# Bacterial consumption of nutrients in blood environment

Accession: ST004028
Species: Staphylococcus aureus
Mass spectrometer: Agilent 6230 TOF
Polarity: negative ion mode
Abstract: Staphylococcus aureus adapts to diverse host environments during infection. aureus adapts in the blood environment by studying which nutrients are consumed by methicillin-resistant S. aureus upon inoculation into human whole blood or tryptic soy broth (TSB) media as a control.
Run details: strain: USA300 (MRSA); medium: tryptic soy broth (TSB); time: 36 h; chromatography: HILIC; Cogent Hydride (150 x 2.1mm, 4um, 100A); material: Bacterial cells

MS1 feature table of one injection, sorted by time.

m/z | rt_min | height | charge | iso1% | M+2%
657.386 | 5.45 | 8.0e3 | - | - | -
617.154 | 5.49 | 2.8e4 | 1 | 29 | 10
821.842 | 5.49 | 7.6e3 | - | - | -
753.132 | 5.49 | 7.1e3 | - | - | -
685.141 | 5.50 | 1.1e4 | 1 | 35 | -
889.832 | 5.50 | 6.8e3 | - | - | -
1093.796 | 5.54 | 6.9e3 | 1 | 52 | -
1059.806 | 5.54 | 6.8e3 | - | - | -
957.829 | 5.54 | 6.6e3 | - | - | -
855.841 | 5.54 | 6.4e3 | - | - | -
1195.805 | 5.54 | 5.8e3 | - | - | -
1161.325 | 5.55 | 8.5e3 | - | - | -
787.854 | 5.57 | 7.9e3 | - | - | -
1195.320 | 5.57 | 7.0e3 | - | - | -
1161.803 | 5.57 | 5.8e3 | 1 | 51 | -
1127.819 | 5.59 | 6.3e3 | - | - | -
214.067 | 5.59 | 5.9e3 | - | - | -
515.179 | 5.60 | 8.1e3 | - | - | -
146.080 | 5.60 | 7.8e3 | - | - | -
855.383 | 5.62 | 1.2e4 | - | - | -
957.363 | 5.62 | 1.1e4 | - | - | -
991.357 | 5.62 | 1.1e4 | - | - | -
1189.856 | 5.62 | 1.1e4 | - | - | -
1025.350 | 5.62 | 1.0e4 | - | - | -
685.413 | 5.62 | 1.0e4 | - | - | -
447.191 | 5.62 | 1.0e4 | 1 | 36 | -
1093.338 | 5.62 | 8.7e3 | - | - | -
651.420 | 5.62 | 7.4e3 | - | - | -
172.941 | 5.62 | 7.2e3 | - | - | -
957.845 | 5.62 | 6.2e3 | 2 | 60 | -
991.842 | 5.62 | 6.1e3 | - | - | -
306.918 | 5.64 | 2.1e4 | - | - | -
849.917 | 5.64 | 1.6e4 | - | - | -
787.395 | 5.64 | 1.2e4 | - | - | -
719.406 | 5.64 | 1.2e4 | - | - | -
1121.867 | 5.64 | 1.1e4 | - | - | -
308.915 | 5.64 | 7.4e3 | - | - | -
951.898 | 5.64 | 6.0e3 | - | - | -
468.205 | 5.64 | 5.7e3 | - | - | -
295.139 | 5.65 | 3.9e4 | - | - | -
306.017 | 5.65 | 2.6e4 | - | - | -
781.930 | 5.65 | 1.9e4 | - | - | -
441.992 | 5.65 | 1.9e4 | - | - | -
713.942 | 5.65 | 1.7e4 | - | - | -
374.905 | 5.65 | 1.7e4 | - | - | -
645.954 | 5.65 | 1.6e4 | - | - | -
917.905 | 5.65 | 1.4e4 | - | - | -
363.074 | 5.65 | 1.3e4 | - | - | -
1053.879 | 5.65 | 1.1e4 | - | - | -
295.087 | 5.65 | 1.1e4 | - | - | -
1059.345 | 5.65 | 9.1e3 | 1 | 34 | -
1127.332 | 5.65 | 8.5e3 | - | - | -
420.135 | 5.65 | 7.5e3 | - | - | -
345.121 | 5.65 | 7.0e3 | - | - | -
753.875 | 5.65 | 7.0e3 | - | - | -
719.879 | 5.65 | 6.6e3 | - | - | -
923.849 | 5.65 | 6.0e3 | - | - | -
313.100 | 5.65 | 6.0e3 | - | - | -
499.050 | 5.65 | 6.0e3 | - | - | -
102.055 | 5.67 | 3.0e4 | - | - | -
311.135 | 5.67 | 2.5e4 | 1 | 21 | -
374.005 | 5.67 | 2.3e4 | 1 | 15 | -
238.931 | 5.67 | 2.1e4 | - | - | -
577.967 | 5.67 | 1.6e4 | - | - | -
220.071 | 5.67 | 1.3e4 | - | - | -
821.389 | 5.67 | 1.3e4 | - | - | -
753.400 | 5.67 | 1.2e4 | - | - | -
985.892 | 5.67 | 1.2e4 | - | - | -
509.980 | 5.67 | 1.2e4 | - | - | -
889.376 | 5.67 | 1.1e4 | - | - | -
148.060 | 5.67 | 1.0e4 | - | - | -
431.063 | 5.67 | 9.3e3 | - | - | -
787.869 | 5.67 | 6.8e3 | 2 | 56 | -
376.903 | 5.67 | 6.6e3 | - | - | -
602.328 | 5.67 | 6.5e3 | 1 | 42 | -
373.066 | 5.67 | 6.3e3 | - | - | -
1155.860 | 5.67 | 6.3e3 | - | - | -
238.081 | 5.69 | 1.4e4 | 1 | 26 | -
923.371 | 5.69 | 1.1e4 | - | - | -
1025.834 | 5.69 | 5.8e3 | - | - | -
310.097 | 5.69 | 5.7e3 | - | - | -
201.980 | 5.70 | 2.6e4 | - | - | -
461.152 | 5.72 | 1.2e4 | - | - | -
583.884 | 5.75 | 6.5e3 | - | - | -
651.872 | 5.77 | 8.7e3 | - | - | -
957.816 | 5.77 | 8.5e3 | - | - | -
1133.804 | 5.77 | 6.4e3 | - | - | -
918.807 | 5.79 | 8.7e3 | - | - | -
1025.803 | 5.79 | 8.1e3 | - | - | -
1195.774 | 5.79 | 7.6e3 | - | - | -
1161.778 | 5.79 | 7.3e3 | 1 | 55 | -
1054.784 | 5.79 | 7.2e3 | - | - | -
218.935 | 5.80 | 1.6e4 | - | - | -
991.808 | 5.80 | 8.7e3 | - | - | -
1093.791 | 5.80 | 7.9e3 | 1 | 63 | -
554.904 | 5.80 | 6.0e3 | - | - | -
1122.770 | 5.80 | 5.8e3 | - | - | -
216.933 | 5.82 | 2.1e4 | - | - | -
787.847 | 5.82 | 9.4e3 | - | - | -
821.839 | 5.82 | 8.9e3 | 1 | 58 | -
923.821 | 5.82 | 8.6e3 | - | - | -
1127.785 | 5.82 | 7.3e3 | - | - | -
1065.910 | 5.84 | 1.0e4 | - | - | -
889.828 | 5.84 | 9.0e3 | 1 | 46 | -
617.877 | 5.85 | 7.2e3 | - | - | -
850.819 | 5.87 | 1.1e4 | - | - | -
986.794 | 5.90 | 6.8e3 | 1 | 46 | 42
719.859 | 5.92 | 9.6e3 | 1 | 45 | -
685.866 | 5.92 | 9.3e3 | - | - | -
855.833 | 5.92 | 9.1e3 | - | - | -
753.852 | 5.92 | 8.5e3 | 1 | 49 | -
580.259 | 6.00 | 8.4e3 | 1 | 41 | -
916.364 | 6.00 | 7.5e3 | - | - | -
814.381 | 6.00 | 7.4e3 | - | - | -
950.356 | 6.00 | 7.1e3 | - | - | -
1018.343 | 6.00 | 6.7e3 | - | - | -
311.135 | 6.02 | 2.4e4 | - | - | -
435.187 | 6.02 | 2.1e4 | 1 | 29 | -
882.369 | 6.02 | 8.0e3 | - | - | -
984.350 | 6.02 | 6.7e3 | - | - | -
1052.337 | 6.02 | 6.4e3 | - | - | -
746.393 | 6.04 | 7.8e3 | - | - | -
218.947 | 6.04 | 5.7e3 | - | - | -
292.001 | 6.05 | 1.7e4 | - | - | -
767.914 | 6.05 | 1.3e4 | - | - | -
551.318 | 6.05 | 1.2e4 | 1 | 41 | -
848.374 | 6.05 | 8.4e3 | - | - | -
712.399 | 6.05 | 7.9e3 | - | - | -
571.161 | 6.05 | 7.8e3 | - | - | -
1175.834 | 6.05 | 7.1e3 | - | - | -
495.964 | 6.05 | 6.1e3 | - | - | -
558.273 | 6.05 | 6.0e3 | - | - | -
678.405 | 6.05 | 5.8e3 | - | - | -
971.877 | 6.07 | 9.3e3 | - | - | -
1021.598 | 6.07 | 8.2e3 | - | - | -
549.169 | 6.07 | 6.8e3 | - | - | -
1038.003 | 6.07 | 6.5e3 | - | - | -
619.307 | 6.07 | 5.7e3 | - | - | -
503.171 | 6.09 | 2.5e4 | 1 | 33 | -
631.939 | 6.09 | 8.6e3 | - | - | -
427.977 | 6.09 | 7.7e3 | - | - | -
265.129 | 6.09 | 7.5e3 | - | - | -
1107.850 | 6.09 | 6.5e3 | - | - | -
88.040 | 6.10 | 3.9e4 | - | - | -
699.926 | 6.10 | 1.3e4 | - | - | -
903.888 | 6.10 | 1.1e4 | - | - | -
186.037 | 6.10 | 8.7e3 | - | - | -
563.951 | 6.10 | 7.7e3 | - | - | -
780.387 | 6.10 | 7.6e3 | - | - | -
1039.862 | 6.10 | 7.6e3 | - | - | -
173.016 | 6.10 | 6.5e3 | - | - | -
1138.440 | 6.12 | 1.2e4 | 1 | 60 | 27
359.989 | 6.12 | 1.1e4 | - | - | -
157.027 | 6.14 | 8.5e3 | - | - | -
199.068 | 6.15 | 4.3e4 | - | - | -
295.140 | 6.15 | 3.1e4 | 1 | 24 | -
835.901 | 6.15 | 1.1e4 | - | - | -
140.985 | 6.15 | 1.0e4 | - | - | -
345.120 | 6.15 | 9.6e3 | - | - | -
118.050 | 6.15 | 8.6e3 | - | - | -
648.854 | 6.15 | 7.8e3 | - | - | -
306.155 | 6.15 | 7.3e3 | - | - | -
1116.458 | 6.15 | 6.7e3 | 1 | 56 | -
403.032 | 6.17 | 6.7e3 | - | - | -
853.482 | 6.17 | 6.1e3 | - | - | -
335.046 | 6.19 | 1.0e4 | - | - | -
278.123 | 6.19 | 5.8e3 | - | - | -
260.124 | 6.20 | 3.2e4 | 1 | 16 | -
352.161 | 6.20 | 1.3e4 | 1 | 26 | -
218.951 | 6.20 | 8.0e3 | - | - | -
444.891 | 6.20 | 6.8e3 | - | - | -
609.556 | 6.20 | 6.8e3 | 1 | 56 | -
745.482 | 6.20 | 6.8e3 | - | - | -
625.335 | 6.20 | 6.3e3 | 1 | 60 | -
61.988 | 6.22 | 2.6e4 | - | - | -
646.855 | 6.22 | 2.2e4 | 1 | 20 | -
170.943 | 6.22 | 2.1e4 | - | - | -
134.045 | 6.22 | 1.9e4 | - | - | -
86.986 | 6.22 | 1.5e4 | - | - | -
328.112 | 6.22 | 1.5e4 | 1 | 30 | -
220.071 | 6.22 | 1.4e4 | - | - | -
396.100 | 6.22 | 1.0e4 | - | - | -
225.016 | 6.22 | 7.5e3 | - | - | -
226.069 | 6.22 | 6.6e3 | - | - | -
510.880 | 6.24 | 2.0e4 | - | - | -
403.162 | 6.24 | 9.2e3 | - | - | -
242.101 | 6.24 | 6.5e3 | - | - | -
581.525 | 6.25 | 2.5e4 | 1 | 38 | 12
714.843 | 6.25 | 2.2e4 | 1 | 25 | -
187.964 | 6.25 | 2.1e4 | - | - | -
57.976 | 6.25 | 1.3e4 | - | - | -
355.138 | 6.25 | 6.0e3 | - | - | -
442.893 | 6.27 | 1.8e4 | - | - | -
180.053 | 6.27 | 1.1e4 | - | - | -
381.086 | 6.27 | 1.1e4 | - | - | -
699.476 | 6.27 | 8.6e3 | - | - | -
512.879 | 6.27 | 7.6e3 | - | - | -
196.025 | 6.27 | 6.5e3 | - | - | -
102.956 | 6.29 | 3.9e4 | - | - | -
578.868 | 6.29 | 2.4e4 | 1 | 17 | 36
